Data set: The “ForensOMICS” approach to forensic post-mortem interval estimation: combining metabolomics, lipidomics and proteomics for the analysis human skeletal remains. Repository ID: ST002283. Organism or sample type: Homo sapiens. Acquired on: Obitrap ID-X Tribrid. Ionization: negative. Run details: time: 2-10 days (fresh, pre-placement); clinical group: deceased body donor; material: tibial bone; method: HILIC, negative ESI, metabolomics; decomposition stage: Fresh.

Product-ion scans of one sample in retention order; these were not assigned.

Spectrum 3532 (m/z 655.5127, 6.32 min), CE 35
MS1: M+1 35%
| m/z | rel. int. |
|---|---|
| 125.0533 | 959 |
| 219.9780 | 909 |
| 291.2318 | 942 |
| 342.1270 | 827 |
| 544.2616 | 889 |
| 590.9389 | 996 |
| 617.6537 | 999 |

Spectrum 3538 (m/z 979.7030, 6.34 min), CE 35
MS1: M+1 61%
| m/z | rel. int. |
|---|---|
| 103.0000 | 200 |
| 107.0542 | 180 |
| 150.8700 | 285 |
| 160.0158 | 273 |
| 189.0800 | 339 |
| 235.7690 | 351 |
| 255.2316 | 999 |
| 281.2477 | 381 |
| 293.2102 | 321 |
| 313.9386 | 310 |
| 402.8005 | 399 |
| 570.7398 | 325 |
| 573.8198 | 334 |
| 607.2042 | 353 |
| 664.4244 | 360 |
| 730.6761 | 387 |

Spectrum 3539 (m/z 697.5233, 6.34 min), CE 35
| m/z | rel. int. |
|---|---|
| 80.8776 | 556 |
| 215.8908 | 619 |
| 217.1982 | 478 |
| 224.8250 | 560 |
| 236.0914 | 698 |
| 236.1037 | 717 |
| 237.0487 | 517 |
| 293.8866 | 550 |
| 366.7591 | 576 |
| 384.0991 | 645 |
| 386.1095 | 486 |
| 480.2938 | 999 |
| 496.7225 | 583 |
| 530.5813 | 514 |
| 646.8559 | 550 |

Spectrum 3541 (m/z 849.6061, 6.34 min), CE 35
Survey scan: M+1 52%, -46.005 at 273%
| m/z | rel. int. |
|---|---|
| 107.0821 | 446 |
| 133.0296 | 452 |
| 207.2612 | 574 |
| 255.2317 | 962 |
| 281.2476 | 999 |
| 338.6944 | 565 |
| 426.2917 | 794 |
| 684.7593 | 763 |
| 707.0711 | 735 |
| 735.5736 | 864 |
| 803.5928 | 770 |

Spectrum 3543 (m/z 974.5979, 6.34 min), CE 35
| m/z | rel. int. |
|---|---|
| 100.0225 | 196 |
| 107.1123 | 249 |
| 115.1181 | 257 |
| 137.9816 | 297 |
| 139.0164 | 288 |
| 280.8068 | 334 |
| 305.9557 | 365 |
| 569.7261 | 410 |
| 689.5934 | 417 |
| 705.0340 | 432 |
| 844.6330 | 431 |
| 860.6078 | 999 |

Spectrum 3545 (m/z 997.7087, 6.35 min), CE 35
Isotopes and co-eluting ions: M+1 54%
| m/z | rel. int. |
|---|---|
| 137.0239 | 381 |
| 139.8387 | 386 |
| 255.2317 | 999 |
| 294.1519 | 637 |
| 506.5843 | 609 |
| 873.8890 | 618 |

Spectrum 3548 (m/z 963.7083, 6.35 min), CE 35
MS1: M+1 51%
| m/z | rel. int. |
|---|---|
| 98.9663 | 281 |
| 100.9330 | 308 |
| 106.9896 | 271 |
| 163.1833 | 480 |
| 182.1883 | 461 |
| 255.2315 | 999 |
| 311.0175 | 502 |
| 402.4863 | 507 |
| 554.7950 | 528 |
| 638.4938 | 548 |

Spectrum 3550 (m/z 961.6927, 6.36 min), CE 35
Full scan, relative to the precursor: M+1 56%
| m/z | rel. int. |
|---|---|
| 107.0565 | 726 |
| 128.8284 | 767 |
| 143.8129 | 828 |
| 144.8872 | 836 |
| 151.1663 | 740 |
| 241.7703 | 999 |
| 274.8295 | 913 |
| 343.8696 | 956 |

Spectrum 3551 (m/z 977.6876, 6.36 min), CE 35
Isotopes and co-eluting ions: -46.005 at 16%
| m/z | rel. int. |
|---|---|
| 107.0925 | 344 |
| 125.0120 | 438 |
| 140.0778 | 391 |
| 205.8187 | 554 |
| 233.7726 | 580 |
| 255.2318 | 999 |
| 281.2473 | 703 |
| 325.2785 | 641 |
| 643.5984 | 671 |
| 722.6226 | 724 |
| 794.0546 | 711 |
| 817.3172 | 598 |
| 952.0943 | 723 |

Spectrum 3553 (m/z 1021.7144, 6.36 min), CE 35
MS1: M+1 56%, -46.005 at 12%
| m/z | rel. int. |
|---|---|
| 102.0374 | 113 |
| 107.1250 | 176 |
| 127.0945 | 145 |
| 141.0919 | 172 |
| 267.7595 | 216 |
| 281.2466 | 999 |
| 286.8796 | 243 |
| 293.2112 | 260 |
| 295.2246 | 224 |
| 327.7210 | 239 |
| 714.9276 | 221 |
| 795.0990 | 229 |
| 892.7236 | 265 |

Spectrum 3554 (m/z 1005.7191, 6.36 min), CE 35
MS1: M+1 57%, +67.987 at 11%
| m/z | rel. int. |
|---|---|
| 107.0297 | 198 |
| 160.8533 | 256 |
| 162.1882 | 249 |
| 172.9496 | 253 |
| 185.7885 | 280 |
| 197.1170 | 320 |
| 204.8780 | 272 |
| 215.8795 | 279 |
| 242.9260 | 246 |
| 281.2472 | 999 |
| 293.2104 | 308 |
| 324.0408 | 291 |
| 351.7232 | 329 |
| 405.2934 | 318 |
| 642.9717 | 319 |
| 693.0217 | 347 |
| 743.8081 | 367 |
| 947.7809 | 324 |

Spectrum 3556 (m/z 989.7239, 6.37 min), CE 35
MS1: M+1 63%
| m/z | rel. int. |
|---|---|
| 124.8963 | 427 |
| 143.8225 | 542 |
| 166.1166 | 497 |
| 166.8301 | 537 |
| 213.1980 | 593 |
| 281.2469 | 802 |
| 355.2724 | 590 |
| 733.1818 | 888 |
| 822.0040 | 652 |
| 925.4216 | 999 |
| 958.8431 | 747 |

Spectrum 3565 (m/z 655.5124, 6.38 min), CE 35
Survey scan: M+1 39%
| m/z | rel. int. |
|---|---|
| 107.0391 | 999 |
| 149.0591 | 745 |
| 187.0321 | 777 |
| 340.8941 | 732 |
| 507.2766 | 902 |

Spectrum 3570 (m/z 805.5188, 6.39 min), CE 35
| m/z | rel. int. |
|---|---|
| 102.9560 | 112 |
| 125.0962 | 118 |
| 169.1222 | 151 |
| 171.1017 | 65 |
| 187.0962 | 86 |
| 253.2153 | 85 |
| 255.2315 | 49 |
| 281.2471 | 263 |
| 297.2413 | 57 |
| 326.2098 | 41 |
| 455.2605 | 48 |
| 525.3776 | 83 |
| 541.3726 | 168 |
| 569.4012 | 40 |
| 627.5178 | 999 |
| 687.5435 | 77 |
| 759.6146 | 385 |
| 770.9991 | 41 |

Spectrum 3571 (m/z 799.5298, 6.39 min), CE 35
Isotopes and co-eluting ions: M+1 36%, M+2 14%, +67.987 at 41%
| m/z | rel. int. |
|---|---|
| 94.0640 | 93 |
| 96.9594 | 999 |
| 96.9689 | 286 |
| 112.9850 | 112 |
| 145.1930 | 138 |
| 220.1200 | 147 |
| 244.8833 | 148 |
| 269.9271 | 173 |
| 383.0920 | 177 |
| 610.9253 | 176 |
| 799.5305 | 415 |

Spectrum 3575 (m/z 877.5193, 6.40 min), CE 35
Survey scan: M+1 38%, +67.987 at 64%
| m/z | rel. int. |
|---|---|
| 96.9588 | 31 |
| 96.9624 | 32 |
| 102.9302 | 45 |
| 106.9967 | 51 |
| 146.9603 | 547 |
| 174.9550 | 999 |
| 286.7432 | 64 |
| 332.3686 | 60 |
| 346.3206 | 62 |
| 391.2271 | 59 |
| 407.1218 | 59 |
| 699.5581 | 300 |
| 741.6047 | 263 |
| 796.3989 | 72 |
| 831.6482 | 127 |

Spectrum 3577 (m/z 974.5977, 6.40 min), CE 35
| m/z | rel. int. |
|---|---|
| 202.1824 | 561 |
| 291.0252 | 838 |
| 418.1612 | 631 |
| 523.3502 | 708 |
| 860.6062 | 999 |
| 891.0192 | 748 |
| 896.7055 | 850 |

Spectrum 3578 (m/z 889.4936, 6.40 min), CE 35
| m/z | rel. int. |
|---|---|
| 110.1026 | 297 |
| 136.8322 | 307 |
| 144.9719 | 365 |
| 154.1402 | 376 |
| 162.0874 | 448 |
| 209.7719 | 445 |
| 239.0257 | 400 |
| 564.1223 | 478 |
| 642.4108 | 581 |
| 660.7533 | 486 |
| 687.5444 | 829 |
| 821.5067 | 999 |

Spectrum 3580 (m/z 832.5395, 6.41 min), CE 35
| m/z | rel. int. |
|---|---|
| 107.0114 | 154 |
| 109.0574 | 193 |
| 129.9752 | 605 |
| 141.1834 | 227 |
| 201.9661 | 228 |
| 382.6750 | 281 |
| 688.5455 | 638 |
| 729.7691 | 275 |
| 786.4438 | 999 |

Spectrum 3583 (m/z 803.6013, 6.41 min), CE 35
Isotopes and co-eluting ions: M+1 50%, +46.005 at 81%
| m/z | rel. int. |
|---|---|
| 124.9101 | 43 |
| 136.9191 | 39 |
| 137.0964 | 48 |
| 183.1018 | 75 |
| 191.7708 | 55 |
| 218.2423 | 56 |
| 255.2310 | 167 |
| 279.2318 | 126 |
| 281.2470 | 138 |
| 398.7237 | 60 |
| 539.3558 | 79 |
| 544.4705 | 65 |
| 565.3699 | 82 |
| 567.3796 | 55 |
| 803.6002 | 999 |

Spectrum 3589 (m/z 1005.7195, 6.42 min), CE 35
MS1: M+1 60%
| m/z | rel. int. |
|---|---|
| 99.8625 | 207 |
| 103.8898 | 165 |
| 139.8891 | 273 |
| 166.0760 | 307 |
| 218.8119 | 318 |
| 281.2467 | 999 |
| 293.2101 | 510 |
| 295.2266 | 425 |
| 376.0564 | 348 |

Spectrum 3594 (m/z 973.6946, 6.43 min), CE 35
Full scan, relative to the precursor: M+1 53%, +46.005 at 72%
| m/z | rel. int. |
|---|---|
| 176.7855 | 435 |
| 211.2055 | 444 |
| 243.9114 | 449 |
| 265.8627 | 440 |
| 276.2716 | 429 |
| 450.8391 | 486 |
| 527.5591 | 497 |
| 777.5508 | 715 |
| 843.6310 | 999 |

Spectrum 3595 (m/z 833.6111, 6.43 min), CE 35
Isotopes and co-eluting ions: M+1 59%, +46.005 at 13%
| m/z | rel. int. |
|---|---|
| 125.0965 | 44 |
| 129.9748 | 46 |
| 150.0870 | 36 |
| 155.1065 | 54 |
| 166.7950 | 42 |
| 171.8025 | 37 |
| 195.1011 | 70 |
| 199.0776 | 40 |
| 200.1340 | 38 |
| 213.1121 | 68 |
| 220.1623 | 48 |
| 255.2314 | 279 |
| 281.2469 | 338 |
| 571.4210 | 45 |
| 787.4457 | 83 |
| 807.5524 | 52 |
| 833.6117 | 999 |

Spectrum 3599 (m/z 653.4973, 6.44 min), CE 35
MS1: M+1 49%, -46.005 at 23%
| m/z | rel. int. |
|---|---|
| 87.0458 | 702 |
| 94.8893 | 695 |
| 107.0577 | 999 |
| 110.9782 | 674 |
| 179.8984 | 672 |
| 214.2504 | 555 |
| 221.9008 | 696 |
| 242.8633 | 677 |
| 253.0309 | 601 |
| 287.7841 | 690 |
| 307.8641 | 625 |
| 316.1280 | 697 |
| 318.0317 | 719 |
| 388.3400 | 712 |
| 427.6857 | 648 |
| 491.9299 | 771 |

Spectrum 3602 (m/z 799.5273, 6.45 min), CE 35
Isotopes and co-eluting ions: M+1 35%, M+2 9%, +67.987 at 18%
| m/z | rel. int. |
|---|---|
| 87.1101 | 39 |
| 89.0957 | 29 |
| 94.1143 | 31 |
| 96.9594 | 999 |
| 96.9689 | 262 |
| 107.0622 | 51 |
| 115.8421 | 35 |
| 124.8751 | 59 |
| 209.1804 | 61 |
| 291.3089 | 65 |
| 574.9567 | 68 |
| 602.7191 | 77 |
| 655.6472 | 62 |
| 687.5425 | 142 |
| 799.5288 | 481 |

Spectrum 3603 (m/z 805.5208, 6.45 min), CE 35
| m/z | rel. int. |
|---|---|
| 102.9561 | 223 |
| 125.0963 | 40 |
| 156.1936 | 32 |
| 169.1223 | 130 |
| 171.1016 | 66 |
| 230.0453 | 34 |
| 253.2156 | 80 |
| 281.2469 | 125 |
| 348.7746 | 41 |
| 403.9018 | 44 |
| 501.4450 | 41 |
| 541.3727 | 108 |
| 569.4039 | 65 |
| 627.5183 | 999 |
| 687.5425 | 181 |
| 741.6069 | 52 |
| 759.6151 | 502 |
| 781.1884 | 50 |

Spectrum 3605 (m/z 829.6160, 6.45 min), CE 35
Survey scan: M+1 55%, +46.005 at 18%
| m/z | rel. int. |
|---|---|
| 96.8767 | 62 |
| 111.9826 | 81 |
| 128.9586 | 100 |
| 134.0641 | 97 |
| 160.0529 | 93 |
| 168.0419 | 124 |
| 169.8472 | 112 |
| 174.0399 | 123 |
| 252.9537 | 117 |
| 255.9712 | 129 |
| 281.2471 | 152 |
| 308.7123 | 112 |
| 377.0800 | 129 |
| 493.7030 | 134 |
| 524.8959 | 145 |
| 687.5425 | 999 |

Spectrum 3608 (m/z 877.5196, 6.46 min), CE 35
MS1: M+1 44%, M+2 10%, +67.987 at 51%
| m/z | rel. int. |
|---|---|
| 118.9656 | 39 |
| 146.9603 | 494 |
| 163.9953 | 24 |
| 174.9551 | 999 |
| 182.9390 | 25 |
| 189.0068 | 29 |
| 197.8466 | 28 |
| 223.7785 | 27 |
| 281.2475 | 30 |
| 699.5600 | 166 |
| 731.3420 | 33 |
| 741.6062 | 114 |
| 771.4899 | 50 |
| 831.6570 | 105 |

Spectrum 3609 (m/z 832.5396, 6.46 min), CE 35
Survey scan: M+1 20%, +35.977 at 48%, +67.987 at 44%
| m/z | rel. int. |
|---|---|
| 110.8780 | 191 |
| 128.1470 | 252 |
| 129.9751 | 744 |
| 140.0315 | 211 |
| 142.0033 | 215 |
| 228.0796 | 319 |
| 232.2726 | 332 |
| 261.0444 | 322 |
| 448.1985 | 347 |
| 508.2603 | 307 |
| 688.5468 | 999 |
| 786.4462 | 828 |

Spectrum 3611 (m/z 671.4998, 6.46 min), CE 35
| m/z | rel. int. |
|---|---|
| 79.3620 | 176 |
| 82.6881 | 195 |
| 147.2954 | 330 |
| 147.3050 | 368 |
| 147.3143 | 851 |
| 147.3242 | 343 |
| 147.3334 | 220 |
| 147.3432 | 278 |
| 152.5804 | 190 |
| 173.4023 | 999 |
| 173.4119 | 560 |
| 258.5413 | 231 |
| 268.9609 | 217 |
| 284.3296 | 217 |
| 328.6112 | 175 |
| 354.4616 | 186 |

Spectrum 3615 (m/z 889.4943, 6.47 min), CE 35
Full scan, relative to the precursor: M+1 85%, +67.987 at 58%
| m/z | rel. int. |
|---|---|
| 94.9930 | 157 |
| 110.9748 | 249 |
| 114.8750 | 209 |
| 132.1052 | 238 |
| 139.8575 | 286 |
| 144.9691 | 249 |
| 180.0767 | 304 |
| 213.0676 | 314 |
| 281.2459 | 387 |
| 296.7256 | 356 |
| 630.7289 | 467 |
| 678.1993 | 340 |
| 687.5414 | 452 |
| 762.4310 | 546 |
| 767.4877 | 391 |
| 821.5075 | 999 |

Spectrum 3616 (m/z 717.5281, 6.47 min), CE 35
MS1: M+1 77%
| m/z | rel. int. |
|---|---|
| 99.0088 | 999 |
| 187.1638 | 230 |
| 220.9621 | 203 |
| 244.9816 | 265 |
| 467.0870 | 295 |

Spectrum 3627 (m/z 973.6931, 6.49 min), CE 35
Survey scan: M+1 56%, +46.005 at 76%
| m/z | rel. int. |
|---|---|
| 101.9353 | 297 |
| 168.1851 | 390 |
| 213.8854 | 390 |
| 242.0374 | 464 |
| 255.2316 | 598 |
| 263.2340 | 427 |
| 283.3369 | 432 |
| 284.1646 | 548 |
| 342.9256 | 576 |
| 356.0486 | 498 |
| 689.2089 | 527 |
| 795.5604 | 999 |

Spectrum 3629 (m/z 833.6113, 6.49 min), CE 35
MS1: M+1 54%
| m/z | rel. int. |
|---|---|
| 107.0437 | 41 |
| 125.0036 | 41 |
| 129.9749 | 78 |
| 151.1120 | 78 |
| 155.9027 | 52 |
| 195.1014 | 95 |
| 255.2316 | 239 |
| 281.2471 | 361 |
| 322.8223 | 64 |
| 373.6919 | 64 |
| 564.3111 | 88 |
| 655.3462 | 90 |
| 655.5523 | 109 |
| 753.4348 | 94 |
| 787.4421 | 117 |
| 787.6453 | 88 |
| 833.6115 | 999 |

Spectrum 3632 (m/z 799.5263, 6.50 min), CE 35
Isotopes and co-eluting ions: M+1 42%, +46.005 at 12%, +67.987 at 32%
| m/z | rel. int. |
|---|---|
| 87.9143 | 47 |
| 96.9594 | 999 |
| 96.9690 | 147 |
| 176.1538 | 81 |
| 207.7846 | 81 |
| 327.9116 | 80 |
| 363.7813 | 93 |
| 364.7765 | 97 |
| 410.9555 | 99 |
| 561.1105 | 93 |
| 676.8990 | 99 |
| 720.9229 | 117 |
| 743.8454 | 103 |
| 799.5286 | 391 |

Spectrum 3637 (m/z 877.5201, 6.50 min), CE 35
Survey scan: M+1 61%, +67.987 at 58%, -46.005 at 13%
| m/z | rel. int. |
|---|---|
| 107.0785 | 48 |
| 118.9654 | 67 |
| 146.9602 | 566 |
| 161.8537 | 45 |
| 174.9550 | 999 |
| 261.9521 | 48 |
| 281.2469 | 117 |
| 283.2529 | 56 |
| 283.3450 | 55 |
| 322.0652 | 60 |
| 335.2899 | 52 |
| 397.9693 | 54 |
| 399.1259 | 65 |
| 699.5570 | 256 |
| 741.6018 | 113 |
| 809.6083 | 222 |
| 821.5551 | 66 |
| 831.6522 | 194 |

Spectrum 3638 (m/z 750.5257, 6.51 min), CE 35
| m/z | rel. int. |
|---|---|
| 168.0419 | 87 |
| 169.0454 | 40 |
| 170.0463 | 24 |
| 255.2311 | 27 |
| 688.5455 | 112 |
| 689.5472 | 124 |
| 690.4844 | 33 |
| 690.5510 | 999 |

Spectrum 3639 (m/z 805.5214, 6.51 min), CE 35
| m/z | rel. int. |
|---|---|
| 102.9559 | 107 |
| 124.0560 | 26 |
| 125.0966 | 35 |
| 169.1221 | 85 |
| 171.1014 | 41 |
| 184.8737 | 25 |
| 193.1800 | 38 |
| 253.2157 | 40 |
| 255.2303 | 27 |
| 279.2310 | 34 |
| 281.2470 | 79 |
| 437.4021 | 44 |
| 514.9837 | 31 |
| 536.8495 | 39 |
| 627.5176 | 999 |
| 687.5413 | 150 |
| 731.0641 | 33 |
| 759.6136 | 422 |

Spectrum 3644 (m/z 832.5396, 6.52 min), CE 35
| m/z | rel. int. |
|---|---|
| 107.8603 | 215 |
| 127.1282 | 243 |
| 129.9749 | 529 |
| 135.9205 | 228 |
| 307.2615 | 336 |
| 574.8024 | 383 |
| 654.3486 | 448 |
| 786.4444 | 999 |

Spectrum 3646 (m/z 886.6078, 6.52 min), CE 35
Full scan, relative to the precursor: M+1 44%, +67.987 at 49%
| m/z | rel. int. |
|---|---|
| 95.1045 | 349 |
| 96.9484 | 365 |
| 122.1639 | 380 |
| 134.9215 | 535 |
| 157.8097 | 439 |
| 203.9658 | 566 |
| 204.8132 | 571 |
| 233.0335 | 573 |
| 281.2476 | 999 |
| 395.2496 | 656 |
| 448.3475 | 799 |
| 639.1108 | 721 |

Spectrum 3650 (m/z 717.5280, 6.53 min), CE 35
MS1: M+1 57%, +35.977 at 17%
| m/z | rel. int. |
|---|---|
| 99.0088 | 999 |
| 136.9482 | 77 |
| 170.9916 | 98 |
| 173.1807 | 89 |
| 281.2511 | 87 |
| 295.8757 | 93 |
| 468.5466 | 91 |
| 487.6770 | 85 |

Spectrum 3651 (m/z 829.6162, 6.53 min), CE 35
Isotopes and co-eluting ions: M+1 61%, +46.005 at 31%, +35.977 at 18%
| m/z | rel. int. |
|---|---|
| 91.8713 | 262 |
| 109.8717 | 375 |
| 109.9676 | 321 |
| 112.9850 | 541 |
| 117.1087 | 375 |
| 148.0711 | 423 |
| 243.7726 | 502 |
| 281.2461 | 739 |
| 289.3537 | 514 |
| 292.6918 | 491 |
| 376.7505 | 522 |
| 381.4072 | 516 |
| 405.2741 | 615 |
| 474.3351 | 643 |
| 513.1874 | 665 |
| 687.5433 | 999 |
| 702.7690 | 551 |
| 744.7761 | 558 |

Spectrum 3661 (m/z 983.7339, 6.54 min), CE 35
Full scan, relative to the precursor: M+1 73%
| m/z | rel. int. |
|---|---|
| 106.9973 | 133 |
| 118.0640 | 145 |
| 171.1021 | 188 |
| 178.9172 | 189 |
| 210.0771 | 181 |
| 218.0863 | 223 |
| 228.1728 | 220 |
| 255.2313 | 999 |
| 267.7444 | 220 |
| 288.7691 | 216 |
| 295.2260 | 370 |
| 308.9106 | 208 |
| 329.2314 | 328 |
| 437.2274 | 194 |
| 447.6901 | 209 |
| 531.7451 | 222 |
| 822.2037 | 240 |
| 882.1579 | 220 |

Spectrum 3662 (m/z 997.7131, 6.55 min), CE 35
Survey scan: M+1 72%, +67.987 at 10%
| m/z | rel. int. |
|---|---|
| 134.0737 | 216 |
| 137.1471 | 222 |
| 200.7939 | 260 |
| 235.1876 | 369 |
| 255.2320 | 999 |
| 295.2266 | 318 |
| 297.2429 | 368 |
| 361.3986 | 289 |
| 394.7064 | 330 |
| 433.4879 | 323 |
| 546.5710 | 316 |
| 548.5001 | 358 |
| 606.6157 | 331 |
| 963.3052 | 323 |
| 997.6998 | 452 |

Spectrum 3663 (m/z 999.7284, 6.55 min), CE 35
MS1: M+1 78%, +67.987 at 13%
| m/z | rel. int. |
|---|---|
| 124.8547 | 152 |
| 141.0126 | 152 |
| 163.0042 | 148 |
| 171.1018 | 233 |
| 184.8120 | 158 |
| 200.8538 | 168 |
| 255.2315 | 999 |
| 256.7346 | 194 |
| 274.2954 | 186 |
| 284.1976 | 173 |
| 295.2261 | 313 |
| 297.2414 | 293 |
| 311.2206 | 346 |
| 578.8123 | 190 |

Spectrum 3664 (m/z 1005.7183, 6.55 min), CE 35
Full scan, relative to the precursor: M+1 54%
| m/z | rel. int. |
|---|---|
| 107.0622 | 302 |
| 144.0203 | 418 |
| 176.9305 | 439 |
| 199.9080 | 357 |
| 217.8202 | 447 |
| 281.2471 | 999 |
| 285.7358 | 431 |
| 311.3391 | 479 |
| 437.1783 | 492 |
| 555.7409 | 490 |
| 654.7562 | 511 |

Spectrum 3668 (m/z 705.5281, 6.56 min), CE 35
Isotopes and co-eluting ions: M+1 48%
| m/z | rel. int. |
|---|---|
| 113.0247 | 999 |
| 131.1067 | 261 |
| 138.0145 | 241 |
| 139.1205 | 264 |
| 157.8281 | 253 |
| 172.1852 | 262 |

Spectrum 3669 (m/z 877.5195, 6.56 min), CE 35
| m/z | rel. int. |
|---|---|
| 114.8623 | 159 |
| 146.9600 | 365 |
| 174.9551 | 952 |
| 179.9518 | 216 |
| 200.1924 | 246 |
| 219.8405 | 270 |
| 235.2588 | 257 |
| 252.0124 | 222 |
| 255.2309 | 325 |
| 260.1310 | 205 |
| 266.1843 | 211 |
| 281.2474 | 527 |
| 282.1817 | 253 |
| 363.7968 | 204 |
| 699.5582 | 941 |
| 741.6019 | 483 |
| 809.6121 | 999 |
| 831.6526 | 943 |

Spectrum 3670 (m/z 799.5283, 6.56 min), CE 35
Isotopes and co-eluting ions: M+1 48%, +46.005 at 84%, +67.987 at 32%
| m/z | rel. int. |
|---|---|
| 91.9447 | 400 |
| 96.9595 | 931 |
| 116.9192 | 653 |
| 122.8826 | 586 |
| 160.8435 | 761 |
| 166.2095 | 719 |
| 168.8562 | 967 |
| 174.1955 | 755 |
| 194.8519 | 809 |
| 261.9973 | 955 |
| 467.3291 | 869 |
| 524.0818 | 999 |

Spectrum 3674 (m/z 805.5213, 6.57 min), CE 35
| m/z | rel. int. |
|---|---|
| 169.1223 | 68 |
| 177.1064 | 36 |
| 199.1622 | 44 |
| 274.2021 | 43 |
| 279.2318 | 42 |
| 281.2474 | 70 |
| 541.3754 | 55 |
| 567.3865 | 46 |
| 627.5180 | 999 |
| 759.6151 | 481 |

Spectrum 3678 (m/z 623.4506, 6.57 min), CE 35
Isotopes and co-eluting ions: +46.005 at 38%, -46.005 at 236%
| m/z | rel. int. |
|---|---|
| 106.8935 | 999 |
| 131.0142 | 711 |
| 245.9133 | 798 |
| 259.7743 | 861 |
| 365.0194 | 827 |
| 376.9679 | 760 |
| 410.1476 | 769 |
| 448.4123 | 784 |
| 516.2712 | 820 |
| 587.1627 | 849 |

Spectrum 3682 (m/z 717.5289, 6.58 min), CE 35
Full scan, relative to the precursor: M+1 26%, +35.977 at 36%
| m/z | rel. int. |
|---|---|
| 99.0088 | 999 |
| 121.9876 | 282 |
| 162.1929 | 195 |
| 202.8832 | 224 |
| 433.8118 | 208 |

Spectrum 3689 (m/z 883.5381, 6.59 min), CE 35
| m/z | rel. int. |
|---|---|
| 103.0213 | 314 |
| 107.0154 | 471 |
| 112.9848 | 999 |
| 124.0797 | 356 |
| 126.9894 | 412 |
| 136.9070 | 387 |
| 148.9293 | 497 |
| 149.9244 | 415 |
| 195.8341 | 565 |
| 248.0236 | 585 |
| 606.0956 | 712 |

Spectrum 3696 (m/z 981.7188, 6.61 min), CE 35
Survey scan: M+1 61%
| m/z | rel. int. |
|---|---|
| 108.0470 | 153 |
| 126.8931 | 189 |
| 139.0448 | 251 |
| 192.8955 | 322 |
| 206.9831 | 224 |
| 225.7447 | 309 |
| 255.2318 | 999 |
| 281.2473 | 299 |
| 293.2117 | 329 |
| 295.8882 | 262 |
| 451.5220 | 291 |
| 569.3290 | 355 |
| 794.4241 | 282 |

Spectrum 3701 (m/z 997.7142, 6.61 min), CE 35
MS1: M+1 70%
| m/z | rel. int. |
|---|---|
| 99.8729 | 109 |
| 123.0570 | 162 |
| 130.0237 | 164 |
| 133.8518 | 175 |
| 147.0842 | 165 |
| 151.9235 | 181 |
| 255.2318 | 999 |
| 281.2458 | 295 |
| 297.2408 | 372 |
| 333.8215 | 228 |

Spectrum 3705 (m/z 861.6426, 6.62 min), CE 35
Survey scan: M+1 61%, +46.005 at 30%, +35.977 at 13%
| m/z | rel. int. |
|---|---|
| 104.1051 | 173 |
| 132.8208 | 195 |
| 160.9146 | 283 |
| 185.8547 | 247 |
| 187.0296 | 266 |
| 207.1017 | 323 |
| 219.9060 | 225 |
| 225.1113 | 362 |
| 262.8764 | 280 |
| 281.2479 | 570 |
| 328.7398 | 319 |
| 343.1490 | 267 |
| 344.9028 | 309 |
| 462.8323 | 313 |
| 521.8986 | 316 |
| 683.8658 | 281 |
| 817.6142 | 999 |

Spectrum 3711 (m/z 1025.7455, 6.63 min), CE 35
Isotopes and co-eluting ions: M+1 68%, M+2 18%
| m/z | rel. int. |
|---|---|
| 105.1242 | 106 |
| 148.0253 | 169 |
| 160.1808 | 143 |
| 161.9042 | 167 |
| 204.1908 | 175 |
| 241.1752 | 161 |
| 243.1967 | 153 |
| 281.2471 | 999 |
| 297.2410 | 304 |
| 335.9015 | 240 |
| 443.5182 | 173 |
| 911.4649 | 223 |

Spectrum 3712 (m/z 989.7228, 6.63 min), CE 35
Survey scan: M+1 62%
| m/z | rel. int. |
|---|---|
| 109.0036 | 310 |
| 115.0173 | 373 |
| 144.0051 | 468 |
| 197.2266 | 538 |
| 206.2557 | 406 |
| 240.2170 | 549 |
| 242.7718 | 473 |
| 257.2651 | 465 |
| 259.2596 | 467 |
| 281.2466 | 999 |
| 432.3353 | 514 |
| 437.7525 | 472 |
| 686.7910 | 537 |
| 798.1198 | 579 |
| 840.6518 | 535 |

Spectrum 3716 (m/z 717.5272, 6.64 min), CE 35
| m/z | rel. int. |
|---|---|
| 136.9051 | 994 |
| 181.0800 | 881 |
| 201.2160 | 946 |
| 351.9954 | 974 |
| 376.9001 | 999 |
| 551.8655 | 950 |

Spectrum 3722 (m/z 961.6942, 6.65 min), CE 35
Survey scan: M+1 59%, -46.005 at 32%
| m/z | rel. int. |
|---|---|
| 106.9889 | 463 |
| 114.9924 | 467 |
| 122.1544 | 482 |
| 180.1756 | 519 |
| 183.9270 | 544 |
| 232.9105 | 681 |
| 249.7908 | 624 |
| 255.2318 | 999 |
| 261.1576 | 681 |
| 263.9481 | 616 |
| 264.7027 | 636 |
| 327.8734 | 590 |
| 415.9476 | 664 |
| 500.8729 | 667 |
| 654.8618 | 731 |
| 769.1423 | 868 |

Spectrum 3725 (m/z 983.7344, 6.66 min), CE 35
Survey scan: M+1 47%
| m/z | rel. int. |
|---|---|
| 106.9521 | 130 |
| 108.9501 | 134 |
| 168.1505 | 192 |
| 196.7884 | 198 |
| 199.0091 | 216 |
| 205.0192 | 194 |
| 255.2313 | 999 |
| 268.3002 | 198 |
| 295.2260 | 678 |
| 297.2420 | 236 |
| 320.2226 | 241 |
| 329.2307 | 377 |
| 473.0304 | 267 |
| 909.6531 | 242 |

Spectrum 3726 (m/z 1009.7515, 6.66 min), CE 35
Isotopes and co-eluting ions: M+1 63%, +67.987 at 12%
| m/z | rel. int. |
|---|---|
| 99.8641 | 91 |
| 205.8774 | 148 |
| 263.9163 | 146 |
| 281.2471 | 999 |
| 295.2256 | 421 |
| 329.2309 | 257 |
| 671.3057 | 179 |
| 737.7604 | 172 |

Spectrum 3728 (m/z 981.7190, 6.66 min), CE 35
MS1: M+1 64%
| m/z | rel. int. |
|---|---|
| 255.2320 | 999 |
| 285.7651 | 492 |
| 297.2427 | 796 |
| 331.8279 | 684 |
| 365.2212 | 523 |
| 431.4297 | 517 |
| 452.1315 | 508 |
| 583.4728 | 573 |
| 722.5256 | 519 |
| 734.6454 | 620 |
| 798.2808 | 723 |

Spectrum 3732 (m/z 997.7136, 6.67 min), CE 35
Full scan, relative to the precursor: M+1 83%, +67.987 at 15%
| m/z | rel. int. |
|---|---|
| 107.0076 | 158 |
| 107.8506 | 140 |
| 115.9196 | 114 |
| 255.2312 | 999 |
| 257.8425 | 221 |
| 295.2265 | 356 |
| 297.2425 | 310 |
| 340.9743 | 217 |
| 341.0308 | 290 |
| 366.8265 | 215 |
| 562.1432 | 241 |
| 593.5102 | 228 |
| 634.1333 | 220 |
| 671.1808 | 250 |
| 835.5169 | 237 |

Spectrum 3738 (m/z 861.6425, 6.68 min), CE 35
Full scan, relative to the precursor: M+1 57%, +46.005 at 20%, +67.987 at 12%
| m/z | rel. int. |
|---|---|
| 107.0299 | 37 |
| 114.8736 | 33 |
| 128.9644 | 37 |
| 155.1060 | 44 |
| 161.9082 | 39 |
| 179.0112 | 42 |
| 189.1662 | 46 |
| 197.1169 | 97 |
| 241.1065 | 54 |
| 242.9897 | 53 |
| 255.2309 | 59 |
| 281.2469 | 711 |
| 467.9896 | 57 |
| 523.1295 | 52 |
| 605.0554 | 53 |
| 729.4092 | 56 |
| 793.6166 | 227 |
| 861.6414 | 999 |

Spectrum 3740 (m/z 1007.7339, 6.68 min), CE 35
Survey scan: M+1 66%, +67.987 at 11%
| m/z | rel. int. |
|---|---|
| 103.1240 | 184 |
| 112.9848 | 213 |
| 142.1467 | 221 |
| 209.1082 | 256 |
| 235.9235 | 267 |
| 281.2470 | 999 |
| 293.2115 | 422 |
| 519.5312 | 368 |
| 862.8405 | 329 |

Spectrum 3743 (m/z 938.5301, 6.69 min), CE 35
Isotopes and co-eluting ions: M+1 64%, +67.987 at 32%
| m/z | rel. int. |
|---|---|
| 107.9500 | 197 |
| 112.9466 | 212 |
| 112.9848 | 999 |
| 148.8108 | 253 |
| 169.0493 | 246 |
| 344.9368 | 362 |
| 423.3130 | 293 |
| 646.5515 | 369 |
| 729.7946 | 364 |

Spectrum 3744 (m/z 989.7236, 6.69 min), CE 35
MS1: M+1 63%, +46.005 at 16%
| m/z | rel. int. |
|---|---|
| 124.8409 | 559 |
| 144.0502 | 423 |
| 160.8150 | 596 |
| 192.1829 | 684 |
| 281.2471 | 999 |
| 292.7909 | 655 |
| 369.0121 | 641 |
| 475.3442 | 639 |
| 563.3046 | 777 |
| 647.9322 | 912 |
| 656.2868 | 734 |

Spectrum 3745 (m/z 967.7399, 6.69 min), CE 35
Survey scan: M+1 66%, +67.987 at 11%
| m/z | rel. int. |
|---|---|
| 106.9390 | 423 |
| 108.1304 | 412 |
| 116.9024 | 538 |
| 147.9686 | 633 |
| 181.7977 | 772 |
| 192.0512 | 626 |
| 255.2324 | 999 |
| 297.2431 | 946 |
| 354.3893 | 825 |
| 382.1841 | 953 |
| 666.5798 | 901 |
| 714.5838 | 976 |
| 716.3049 | 789 |
| 885.6412 | 782 |
| 944.3523 | 900 |

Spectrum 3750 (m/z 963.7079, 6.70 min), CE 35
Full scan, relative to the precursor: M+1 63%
| m/z | rel. int. |
|---|---|
| 98.8592 | 327 |
| 109.8774 | 454 |
| 143.1064 | 462 |
| 145.1164 | 499 |
| 182.1663 | 540 |
| 247.0960 | 685 |
| 250.2796 | 662 |
| 255.2312 | 999 |
| 281.2472 | 880 |
| 495.3168 | 711 |
| 704.8971 | 808 |
| 758.6994 | 793 |
| 763.6080 | 972 |

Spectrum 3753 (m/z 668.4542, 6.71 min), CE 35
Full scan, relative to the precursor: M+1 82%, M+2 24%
| m/z | rel. int. |
|---|---|
| 83.0769 | 69 |
| 100.9329 | 704 |
| 106.9262 | 110 |
| 115.9161 | 73 |
| 115.9201 | 539 |
| 158.9746 | 999 |
| 162.8054 | 81 |
| 231.8498 | 94 |
| 234.1291 | 85 |
| 348.6508 | 73 |
| 375.7414 | 85 |
| 399.8209 | 90 |
| 409.9948 | 77 |
| 434.0350 | 75 |
| 632.7514 | 81 |

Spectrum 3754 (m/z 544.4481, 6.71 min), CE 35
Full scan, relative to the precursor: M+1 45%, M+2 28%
| m/z | rel. int. |
|---|---|
| 89.9990 | 51 |
| 96.8655 | 52 |
| 184.0429 | 63 |
| 215.0140 | 54 |
| 249.9248 | 49 |
| 375.2372 | 117 |
| 391.2316 | 90 |
| 462.2845 | 73 |
| 480.2954 | 763 |
| 498.2663 | 104 |
| 498.3060 | 999 |
| 498.3434 | 40 |

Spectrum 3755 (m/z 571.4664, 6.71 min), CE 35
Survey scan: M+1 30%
| m/z | rel. int. |
|---|---|
| 125.1539 | 386 |
| 393.2308 | 748 |
| 497.4792 | 432 |
| 505.0270 | 430 |
| 525.3290 | 999 |

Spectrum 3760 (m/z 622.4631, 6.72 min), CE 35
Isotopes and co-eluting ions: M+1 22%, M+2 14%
| m/z | rel. int. |
|---|---|
| 103.9236 | 118 |
| 111.1235 | 111 |
| 112.9850 | 999 |
| 134.8382 | 105 |
| 254.2071 | 113 |
| 291.3604 | 101 |
| 474.1257 | 127 |
| 531.8002 | 112 |
| 558.2729 | 131 |
